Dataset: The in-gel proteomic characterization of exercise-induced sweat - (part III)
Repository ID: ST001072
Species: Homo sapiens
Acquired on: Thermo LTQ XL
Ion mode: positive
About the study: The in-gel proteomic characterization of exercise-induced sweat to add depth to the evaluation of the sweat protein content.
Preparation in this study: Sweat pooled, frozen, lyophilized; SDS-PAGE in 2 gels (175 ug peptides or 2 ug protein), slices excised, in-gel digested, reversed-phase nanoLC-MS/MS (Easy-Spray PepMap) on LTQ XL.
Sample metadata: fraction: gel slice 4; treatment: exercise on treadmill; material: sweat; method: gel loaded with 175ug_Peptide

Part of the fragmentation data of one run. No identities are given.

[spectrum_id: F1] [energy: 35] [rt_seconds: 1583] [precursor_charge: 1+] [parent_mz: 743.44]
m/z	abundance
254.09	2
255.17	15
272.05	11
320.13	11
336.99	6
355.07	3
385.46	3
436.00	8
454.25	6
472.31	4
606.65	4
628.90	14
654.23	3
655.10	3
681.25	5
683.17	4
684.10	3
690.98	3
697.12	3
699.42	35
700.47	2
704.90	3
706.18	3
707.12	12
708.24	6
708.98	2
710.79	11
711.73	4
713.34	10
721.49	3
722.99	12
724.28	6
725.41	100
726.75	7
733.65	2
734.55	3

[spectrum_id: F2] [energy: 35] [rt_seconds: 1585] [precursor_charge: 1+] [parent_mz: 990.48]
m/z	abundance
779.14	3
875.59	2
926.54	100
953.91	3
970.65	3
971.77	7
972.49	6
973.17	3

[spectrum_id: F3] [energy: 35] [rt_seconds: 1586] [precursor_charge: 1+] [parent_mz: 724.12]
m/z	abundance
304.07	33
443.08	54
495.24	8
497.14	14
511.22	19
512.46	38
513.16	100
514.20	14
515.03	14
547.07	31
588.01	31
589.13	10
590.74	10
609.15	9
609.94	30
617.33	15
630.85	10
632.89	10
651.45	9
663.40	19
666.28	11
677.78	17
679.95	10
687.32	14
687.99	31
689.14	10
690.12	18
691.87	22
693.28	9
695.66	10
703.89	18
705.21	37
706.00	100
707.13	68
708.44	9
714.99	15

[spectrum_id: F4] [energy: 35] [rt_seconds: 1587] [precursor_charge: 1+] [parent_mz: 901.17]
m/z	abundance
443.12	10
479.10	9
481.07	68
482.16	9
497.26	13
642.41	14
689.19	16
690.11	65
706.39	12
724.10	38
764.93	10
766.57	10
786.71	36
794.21	31
794.95	10
810.23	10
811.32	16
841.59	13
842.44	13
852.40	11
854.07	11
855.01	11
856.35	25
857.58	10
862.95	11
864.38	16
865.09	19
868.94	11
870.38	25
880.32	10
881.09	12
882.07	16
882.77	100
883.55	38
884.26	56
885.18	10

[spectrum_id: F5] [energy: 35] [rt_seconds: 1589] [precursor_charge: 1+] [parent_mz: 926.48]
m/z	abundance
651.47	4
681.39	2
694.52	3
698.45	100
749.60	2
752.37	2
811.19	3
811.93	10
812.78	2
837.72	2
862.30	2
865.54	3
866.47	5
874.00	2
879.52	5
880.68	3
882.28	4
884.28	2
887.64	3
888.64	2
889.43	2
890.17	12
891.12	2
893.01	2
893.88	3
894.65	4
896.23	6
905.45	10
906.49	8
907.81	27
908.74	14
909.73	4

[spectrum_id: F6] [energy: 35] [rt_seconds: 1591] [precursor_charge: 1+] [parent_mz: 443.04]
m/z	abundance
155.91	6
200.05	37
231.88	11
234.07	5
255.20	4
264.98	28
265.93	100
266.94	3
323.02	18
328.36	4
329.11	3
334.07	3
336.10	10
369.02	4
378.03	3
378.92	4
384.02	5
397.02	6
397.96	5
399.03	11
400.06	4
406.46	10
407.23	5
408.05	3
409.87	29
410.94	8
412.03	5
413.30	5
421.94	4
422.99	5
424.22	47
425.08	58
426.02	50
427.05	5
433.56	15
434.67	7

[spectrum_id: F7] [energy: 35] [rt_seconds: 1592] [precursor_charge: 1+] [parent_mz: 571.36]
m/z	abundance
212.09	8
255.11	31
272.12	11
354.19	5
456.90	16
458.01	20
473.92	5
477.08	8
477.97	17
482.13	6
483.13	5
485.16	5
498.18	5
499.07	5
503.04	5
508.81	5
513.00	9
524.92	10
526.09	6
526.95	11
527.90	5
532.93	5
534.06	8
535.03	23
536.03	9
538.98	20
539.91	11
541.14	15
542.07	5
543.04	5
550.92	18
552.85	100
553.73	68
554.61	10
561.63	11
562.47	12

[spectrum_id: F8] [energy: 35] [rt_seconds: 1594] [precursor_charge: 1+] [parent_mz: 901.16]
m/z	abundance
443.08	9
479.17	15
481.12	92
497.12	14
512.96	10
642.40	17
689.17	14
690.17	73
691.17	14
692.22	8
706.21	14
724.16	36
725.42	8
764.79	9
766.06	8
786.74	34
794.29	18
795.36	10
810.18	10
811.43	10
837.31	14
841.37	13
842.36	11
854.70	12
856.45	29
857.52	11
864.37	20
865.04	35
868.69	12
870.45	24
871.40	18
880.83	24
882.16	39
883.00	100
884.18	78
885.45	19

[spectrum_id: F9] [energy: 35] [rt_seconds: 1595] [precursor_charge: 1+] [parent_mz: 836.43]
m/z	abundance
494.29	2
625.12	5
699.87	4
708.36	3
720.28	4
721.50	11
722.31	8
731.33	3
742.73	2
746.48	24
758.33	8
773.01	3
774.20	3
775.35	5
776.33	5
778.20	2
782.14	3
787.73	2
788.38	6
789.87	5
791.50	6
792.35	5
797.64	6
799.31	2
800.01	20
800.74	4
801.82	2
803.86	5
804.95	5
806.58	100
808.19	2
814.45	2
815.38	2
816.08	10
817.56	28
818.46	96

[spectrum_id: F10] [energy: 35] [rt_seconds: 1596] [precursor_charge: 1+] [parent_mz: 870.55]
m/z	abundance
399.27	5
436.08	4
468.16	8
482.24	4
535.06	4
581.27	6
640.54	5
657.53	4
658.53	11
733.65	4
755.21	7
755.86	20
756.96	7
780.51	4
792.07	4
806.73	6
807.66	5
809.62	6
810.45	7
823.81	15
824.58	100
825.70	11
826.50	17
828.52	5
831.88	7
833.45	9
834.19	12
834.97	5
837.38	4
838.23	6
840.40	10
847.59	4
849.76	9
850.57	8
851.73	40
852.66	66

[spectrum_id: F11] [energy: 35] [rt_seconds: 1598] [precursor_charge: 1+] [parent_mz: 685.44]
m/z	abundance
492.73	4
497.29	4
504.89	3
539.40	18
540.43	5
552.71	4
557.39	100
560.26	3
570.91	15
588.61	8
591.09	5
592.18	4
611.65	4
621.62	5
622.70	3
624.87	3
625.63	4
626.89	4
630.93	4
638.72	7
640.11	5
641.02	6
641.74	4
646.90	4
648.84	19
649.83	7
652.96	15
654.04	7
655.20	3
658.25	3
664.90	16
666.26	12
666.93	45
667.66	23
668.32	26
675.62	6

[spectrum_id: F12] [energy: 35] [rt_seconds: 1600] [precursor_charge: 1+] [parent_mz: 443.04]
m/z	abundance
200.00	26
232.04	7
234.15	4
255.26	4
265.04	28
265.97	75
323.03	16
328.10	6
330.05	5
333.33	4
336.23	7
338.23	9
349.10	4
355.04	5
369.04	4
379.15	7
382.74	5
397.10	7
398.22	7
399.03	10
400.11	5
407.12	15
409.99	25
410.97	9
412.15	6
413.06	4
414.14	5
415.09	6
423.46	12
424.21	31
425.11	100
426.04	43
433.39	8
434.06	5
434.90	5
443.02	5

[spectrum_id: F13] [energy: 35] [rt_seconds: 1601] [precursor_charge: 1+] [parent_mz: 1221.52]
m/z	abundance
512.25	7
530.33	47
577.44	5
644.28	8
674.30	6
675.22	6
692.53	6
758.43	8
859.47	17
871.43	6
876.19	5
946.62	13
952.21	5
986.39	6
987.22	6
1004.32	9
1040.25	9
1054.56	6
1057.52	10
1058.50	22
1075.44	23
1088.39	11
1089.56	25
1105.87	5
1106.47	100
1116.54	5
1130.56	8
1169.37	5
1184.81	8
1185.75	9
1186.50	11
1187.54	10
1200.93	6
1202.92	13
1203.59	44
1204.54	85

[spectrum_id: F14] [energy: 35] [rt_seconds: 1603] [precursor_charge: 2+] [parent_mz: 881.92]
m/z	abundance
506.16	11
524.07	12
530.35	80
531.37	15
644.38	37
704.47	32
758.35	18
761.13	56
767.88	19
799.35	9
837.51	21
845.86	21
855.03	14
859.44	22
860.38	10
861.48	10
863.36	21
864.17	81
865.02	28
946.45	22
947.52	10
1106.45	23
1107.55	9
1198.52	9
1215.58	26
1216.48	12
1221.56	100
1222.58	39
1233.56	30
1234.62	16
1320.64	15
1407.63	27
1408.67	17
1527.45	10
1545.61	24
1546.68	13

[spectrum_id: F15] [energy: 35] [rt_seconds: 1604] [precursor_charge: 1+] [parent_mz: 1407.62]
m/z	abundance
512.21	7
530.40	44
644.46	6
842.62	7
843.38	6
844.48	6
859.44	7
861.35	23
878.27	8
887.41	6
946.60	12
1009.74	7
1058.52	9
1088.55	8
1089.60	24
1106.53	80
1155.42	6
1156.47	7
1172.30	6
1173.62	8
1208.90	7
1221.68	23
1225.60	7
1226.38	14
1243.59	14
1244.60	9
1261.52	25
1316.58	6
1353.77	8
1363.40	9
1370.82	12
1372.09	25
1372.91	10
1377.26	10
1389.47	72
1390.57	100

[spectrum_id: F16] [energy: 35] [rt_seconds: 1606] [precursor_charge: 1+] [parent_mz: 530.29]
m/z	abundance
277.05	7
295.21	12
297.19	7
301.11	6
313.03	21
315.14	7
328.26	8
329.30	9
346.16	6
356.23	7
366.27	7
384.07	50
398.34	7
402.22	11
415.31	13
425.43	8
433.15	8
435.78	6
437.03	9
443.17	17
459.60	5
482.21	5
484.08	6
485.19	5
494.10	30
495.27	8
497.82	14
498.84	7
501.27	5
509.91	11
510.71	5
511.66	56
512.33	100
513.11	24
514.39	5
520.86	8

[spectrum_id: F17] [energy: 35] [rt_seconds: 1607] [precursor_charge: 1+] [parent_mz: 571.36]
m/z	abundance
212.05	4
255.14	15
272.16	6
456.77	11
457.99	15
477.00	8
477.96	11
480.09	5
481.06	4
482.04	4
485.84	4
496.93	4
498.00	5
498.97	4
510.04	4
511.29	4
512.29	5
513.36	6
524.90	7
526.93	7
527.67	4
533.03	4
534.99	24
536.07	10
537.09	4
538.92	10
539.94	11
541.25	6
551.12	12
552.04	8
553.08	100
554.09	39
555.58	7
556.63	4
561.63	8
562.50	7

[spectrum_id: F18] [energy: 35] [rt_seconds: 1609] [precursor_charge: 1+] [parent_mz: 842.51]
m/z	abundance
254.30	6
255.18	15
272.07	18
282.22	6
306.09	6
320.08	7
323.14	7
325.22	4
337.15	4
353.09	10
368.22	7
385.35	10
422.14	8
436.11	48
454.20	24
472.29	15
482.32	6
507.29	5
508.27	6
535.19	32
553.34	25
571.32	16
654.46	5
672.41	7
780.62	11
796.38	4
798.45	83
800.42	6
805.95	5
806.73	5
807.61	5
812.03	7
812.67	20
823.98	29
824.60	100
825.55	18

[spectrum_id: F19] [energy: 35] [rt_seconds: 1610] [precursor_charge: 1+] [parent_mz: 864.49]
m/z	abundance
410.38	3
664.44	6
690.59	4
708.38	63
749.77	6
760.55	4
786.67	2
802.42	8
803.43	4
804.52	47
816.32	2
817.70	3
819.95	7
820.59	23
822.59	2
825.98	2
827.79	3
828.63	6
833.58	2
834.57	7
842.14	3
843.93	3
845.40	10
846.50	100
847.68	7

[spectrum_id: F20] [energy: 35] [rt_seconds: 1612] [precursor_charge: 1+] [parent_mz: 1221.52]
m/z	abundance
480.66	7
512.35	6
530.42	42
644.45	8
692.14	12
758.40	6
842.49	6
859.58	7
876.64	7
929.47	6
946.44	22
969.33	12
970.48	7
977.40	6
986.08	7
987.14	9
1003.97	11
1040.41	10
1051.60	6
1057.41	12
1058.35	6
1075.37	25
1087.66	9
1088.85	13
1089.62	20
1106.58	100
1130.51	9
1148.00	16
1160.51	9
1184.55	8
1185.55	23
1186.46	16
1187.38	9
1202.89	33
1203.61	53
1204.63	81

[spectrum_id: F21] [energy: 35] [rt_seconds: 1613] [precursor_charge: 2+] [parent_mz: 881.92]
m/z	abundance
530.24	61
644.45	22
704.49	23
758.44	14
761.12	57
767.50	11
768.10	21
818.63	10
819.72	10
821.56	12
836.86	19
837.54	42
838.55	11
843.52	9
845.84	31
846.94	9
854.95	14
855.79	13
859.48	22
861.59	10
862.57	25
863.67	87
864.63	100
946.50	22
947.48	12
1106.70	22
1215.57	16
1216.51	18
1221.49	69
1222.52	27
1233.44	27
1320.63	12
1407.57	26
1408.69	10
1528.53	10
1545.61	16

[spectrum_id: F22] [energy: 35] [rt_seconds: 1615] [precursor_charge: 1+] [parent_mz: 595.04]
m/z	abundance
231.98	10
264.95	10
265.95	43
352.10	27
383.97	7
385.92	13
418.02	66
442.95	6
458.50	6
472.10	11
475.02	38
480.98	19
500.35	6
501.06	12
503.11	6
513.07	25
515.19	7
520.95	6
540.83	6
549.02	8
550.62	16
551.53	7
556.47	6
558.24	8
558.97	19
562.27	6
562.94	20
565.11	7
566.34	6
572.99	13
575.05	16
576.09	30
576.95	100
578.02	37
585.44	10
586.19	6

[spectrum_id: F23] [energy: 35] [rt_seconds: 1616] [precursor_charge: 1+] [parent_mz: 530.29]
m/z	abundance
277.29	4
295.22	6
301.20	5
313.11	8
328.21	3
329.32	5
366.22	5
384.11	22
398.31	4
402.34	7
415.13	8
416.06	8
425.34	7
433.35	5
436.05	5
437.13	6
442.14	5
443.22	9
469.52	4
471.16	4
483.73	4
484.74	4
485.60	5
486.58	6
493.57	5
494.22	21
495.14	5
496.01	4
497.74	15
498.97	5
508.66	3
510.00	12
511.14	11
512.05	100
513.05	27
514.16	5

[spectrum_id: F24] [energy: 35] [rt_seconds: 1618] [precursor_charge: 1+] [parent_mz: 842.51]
m/z	abundance
254.07	5
255.09	16
272.32	17
281.98	8
306.06	7
320.07	6
323.20	5
337.11	5
353.08	10
368.33	7
382.99	5
385.26	10
422.18	9
436.12	49
440.33	5
454.21	22
472.25	14
482.21	7
508.24	7
535.18	33
553.33	31
571.37	16
630.98	7
654.39	7
672.56	8
727.89	6
780.46	13
796.60	5
798.49	87
805.96	6
806.73	7
807.57	8
812.54	27
824.03	35
824.65	100
825.57	20

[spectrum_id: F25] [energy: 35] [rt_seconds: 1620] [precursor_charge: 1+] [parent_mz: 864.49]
m/z	abundance
410.38	4
664.49	6
690.31	5
708.56	70
749.79	8
760.52	4
802.48	7
803.92	12
804.62	40
811.83	2
815.96	3
820.48	32
822.60	2
826.01	2
827.98	6
828.68	4
832.00	2
834.54	7
844.07	4
845.88	35
846.60	100
847.58	8

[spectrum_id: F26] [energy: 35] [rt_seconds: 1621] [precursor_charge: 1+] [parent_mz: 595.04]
m/z	abundance
200.09	4
232.02	7
265.12	7
266.03	38
352.06	20
384.02	7
385.97	10
417.98	63
419.06	5
458.88	6
472.29	11
475.08	31
480.38	5
481.05	14
487.97	5
495.38	5
513.04	16
521.89	5
532.34	5
535.07	6
548.98	8
550.96	7
558.50	17
559.20	8
562.01	5
562.81	17
565.09	7
571.51	5
572.50	6
574.26	7
575.00	17
575.95	7
576.90	100
578.11	30
585.01	9
586.08	6

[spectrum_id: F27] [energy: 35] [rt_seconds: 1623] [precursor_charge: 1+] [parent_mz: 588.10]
m/z	abundance
200.00	5
288.02	11
319.97	12
323.07	15
377.09	17
411.18	6
425.32	5
437.31	5
441.94	23
443.05	5
453.18	28
460.32	24
473.90	39
479.15	7
481.10	10
493.94	31
494.98	5
497.10	13
527.25	8
528.47	6
541.67	10
543.05	5
544.17	11
545.10	5
550.26	5
551.44	7
552.12	20
553.19	6
555.97	29
567.87	11
569.26	29
570.10	100
571.18	46
577.58	6
578.63	9
579.58	6

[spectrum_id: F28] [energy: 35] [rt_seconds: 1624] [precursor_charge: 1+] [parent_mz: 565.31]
m/z	abundance
175.20	5
235.22	6
268.14	9
286.29	15
303.30	4
431.69	5
451.04	12
452.04	5
458.82	5
471.07	7
471.99	5
474.05	7
475.10	7
476.17	5
478.88	5
480.11	5
507.14	4
518.64	5
520.80	14
521.46	6
522.31	4
523.11	5
526.94	10
528.55	17
529.18	11
530.10	20
533.02	15
533.94	7
534.94	10
545.00	13
546.01	7
546.97	100
548.20	78
555.83	9
556.45	6
564.95	7

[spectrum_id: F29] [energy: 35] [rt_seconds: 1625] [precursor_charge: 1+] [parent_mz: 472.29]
m/z	abundance
140.17	14
158.12	6
175.06	17
212.06	11
254.33	11
255.08	82
272.22	34
325.22	6
336.26	6
344.15	5
357.78	7
377.84	8
378.99	6
380.99	5
395.93	8
399.44	7
409.38	6
410.27	5
414.93	5
426.07	25
426.99	17
427.93	12
430.53	5
436.07	15
436.76	6
437.38	7
439.87	20
442.23	20
444.08	8
452.06	8
453.30	18
454.09	100
455.14	54
456.73	5
462.66	11
463.70	4

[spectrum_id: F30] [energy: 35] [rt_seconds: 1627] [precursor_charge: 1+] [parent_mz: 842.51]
m/z	abundance
254.37	6
255.26	13
264.88	5
272.16	17
306.06	7
320.26	5
337.16	5
353.03	9
368.28	9
383.22	5
385.36	8
422.14	8
436.07	60
440.21	5
454.20	23
472.47	10
482.37	6
507.54	5
508.23	6
525.32	5
535.18	30
553.30	25
571.28	13
672.57	6
727.95	7
780.48	11
795.75	7
798.50	84
800.48	6
805.93	8
806.56	6
807.39	7
812.47	28
824.04	35
824.68	100
825.57	22
